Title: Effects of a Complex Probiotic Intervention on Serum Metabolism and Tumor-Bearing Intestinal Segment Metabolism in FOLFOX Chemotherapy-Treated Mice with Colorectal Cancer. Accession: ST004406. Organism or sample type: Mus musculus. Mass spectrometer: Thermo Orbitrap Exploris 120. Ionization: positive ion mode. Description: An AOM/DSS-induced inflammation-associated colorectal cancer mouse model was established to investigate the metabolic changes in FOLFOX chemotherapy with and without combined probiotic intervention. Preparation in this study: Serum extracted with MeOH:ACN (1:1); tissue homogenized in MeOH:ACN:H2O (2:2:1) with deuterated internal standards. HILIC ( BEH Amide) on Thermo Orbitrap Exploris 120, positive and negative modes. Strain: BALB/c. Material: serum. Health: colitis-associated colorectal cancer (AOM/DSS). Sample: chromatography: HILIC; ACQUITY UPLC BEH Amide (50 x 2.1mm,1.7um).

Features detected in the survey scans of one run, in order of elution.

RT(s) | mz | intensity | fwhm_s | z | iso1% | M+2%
155 | 277.089 | 6.2e5 | 3 | - | - | -
155 | 264.054 | 5.8e5 | 3 | 1 | 11 | -
155 | 203.082 | 5.2e5 | 6 | - | - | -
155 | 149.060 | 4.7e5 | 3 | - | - | -
155 | 210.050 | 4.7e5 | 3 | - | - | -
155 | 131.049 | 4.2e5 | 3 | - | - | -
155 | 245.060 | 3.0e5 | 3 | - | - | -
155 | 282.027 | 2.9e5 | 3 | - | - | -
155 | 248.077 | 2.7e5 | 3 | - | - | -
155 | 358.207 | 2.5e5 | 3 | - | - | -
155 | 85.029 | 2.2e5 | 2 | - | - | -
155 | 641.268 | 2.2e5 | 3 | - | - | -
155 | 260.053 | 1.9e5 | 3 | - | - | -
155 | 286.036 | 1.9e5 | 3 | - | - | -
155 | 226.024 | 1.3e5 | 2 | - | - | -
155 | 111.016 | 1.3e5 | 4 | - | - | -
155 | 118.065 | 1.3e5 | 6 | - | - | -
155 | 229.038 | 1.3e5 | 3 | - | - | -
155 | 126.990 | 1.3e5 | 3 | - | - | -
155 | 233.063 | 1.2e5 | 3 | - | - | -
155 | 85.027 | 1.1e5 | 3 | - | - | -
155 | 387.085 | 1.0e5 | 3 | - | - | -
155 | 237.098 | 9.5e4 | 5 | - | - | -
155 | 213.064 | 9.4e4 | 4 | - | - | -
155 | 190.086 | 8.4e4 | 3 | - | - | -
155 | 162.055 | 6.3e4 | 9 | - | - | -
156 | 369.112 | 8.5e5 | 3 | 1 | 19 | -
156 | 256.118 | 1.9e5 | 3 | - | - | -
156 | 289.011 | 1.1e5 | 3 | - | - | -
156 | 284.022 | 1.0e5 | 3 | - | - | -
156 | 261.217 | 7.3e5 | 3 | - | - | -
156 | 402.233 | 2.0e5 | 3 | - | - | -
156 | 333.171 | 1.1e5 | 3 | - | - | -
156 | 573.199 | 8.6e4 | 3 | - | - | -
156 | 113.163 | 8.3e4 | 3 | - | - | -
156 | 373.166 | 7.0e4 | 6 | - | - | -
157 | 243.183 | 2.8e6 | 3 | - | - | -
157 | 270.202 | 2.6e6 | 3 | 1 | 11 | -
157 | 245.180 | 1.0e6 | 3 | 1 | 9 | -
157 | 243.053 | 5.6e5 | 3 | - | - | -
157 | 207.206 | 5.5e5 | 3 | - | - | -
157 | 335.128 | 4.8e5 | 3 | 1 | 18 | -
157 | 249.061 | 3.7e5 | 3 | - | - | -
157 | 408.123 | 2.5e5 | 3 | - | - | -
157 | 227.079 | 1.2e5 | 3 | - | - | -
157 | 265.035 | 1.1e5 | 3 | - | - | -
157 | 556.442 | 1.0e5 | 15 | - | - | -
157 | 284.071 | 7.9e4 | 3 | - | - | -
157 | 600.468 | 7.7e4 | 7 | - | - | -
157 | 282.222 | 7.5e4 | 39 | - | - | -
157 | 615.487 | 6.3e4 | 11 | - | - | -
157 | 306.040 | 6.2e4 | 3 | - | - | -
157 | 515.190 | 5.9e4 | 5 | - | - | -
158 | 170.060 | 5.8e5 | 3 | - | - | -
158 | 198.974 | 5.6e5 | 3 | - | - | -
158 | 146.060 | 5.4e5 | 3 | - | - | -
158 | 342.170 | 4.2e5 | 3 | - | - | -
158 | 374.138 | 2.7e5 | 3 | - | - | -
158 | 345.188 | 2.5e5 | 3 | - | - | -
158 | 214.948 | 1.5e5 | 3 | - | - | -
158 | 447.134 | 1.5e5 | 3 | - | - | -
158 | 301.143 | 1.4e5 | 3 | - | - | -
158 | 319.153 | 1.3e5 | 3 | - | - | -
158 | 303.065 | 1.1e5 | 6 | - | - | -
158 | 450.244 | 9.9e4 | 3 | - | - | -
158 | 358.036 | 9.5e4 | 3 | - | - | -
158 | 585.477 | 6.8e4 | 7 | - | - | -
158 | 612.183 | 6.5e4 | 14 | - | - | -
158 | 758.222 | 6.4e4 | 11 | - | - | -
158 | 155.010 | 4.3e5 | 3 | - | - | -
158 | 232.103 | 1.1e5 | 10 | - | - | -
158 | 731.605 | 7.4e4 | 4 | - | - | -
158 | 624.236 | 6.4e4 | 12 | - | - | -
159 | 222.183 | 3.9e5 | 3 | - | - | -
159 | 167.048 | 2.0e5 | 11 | - | - | -
159 | 321.111 | 7.5e4 | 3 | - | - | -
159 | 134.114 | 6.3e4 | 5 | - | - | -
160 | 247.201 | 2.9e6 | 3 | 1 | 12 | -
160 | 261.181 | 2.4e6 | 3 | - | - | -
160 | 220.118 | 2.0e6 | 3 | 1 | 10 | -
160 | 244.221 | 1.6e6 | 3 | 1 | 9 | -
160 | 230.242 | 1.3e6 | 3 | 1 | 10 | -
160 | 216.054 | 9.1e5 | 3 | - | - | -
160 | 352.244 | 4.8e5 | 2 | - | - | -
160 | 104.098 | 3.9e5 | 4 | - | - | -
160 | 209.092 | 3.2e5 | 6 | - | - | -
160 | 104.117 | 2.9e5 | 6 | - | - | -
160 | 242.100 | 2.4e5 | 5 | - | - | -
160 | 200.077 | 2.4e5 | 3 | - | - | -
160 | 236.162 | 2.2e5 | 3 | - | - | -
160 | 202.107 | 1.8e5 | 5 | - | - | -
160 | 234.026 | 1.2e5 | 3 | - | - | -
160 | 184.097 | 1.1e5 | 3 | - | - | -
160 | 192.065 | 9.8e4 | 5 | - | - | -
160 | 126.136 | 9.4e4 | 3 | - | - | -
160 | 176.091 | 8.2e4 | 3 | - | - | -
160 | 233.089 | 7.1e4 | 7 | - | - | -
160 | 375.143 | 6.7e4 | 3 | - | - | -
160 | 266.203 | 9.5e5 | 3 | 1 | 9 | -
160 | 283.163 | 9.4e5 | 3 | 1 | 12 | -
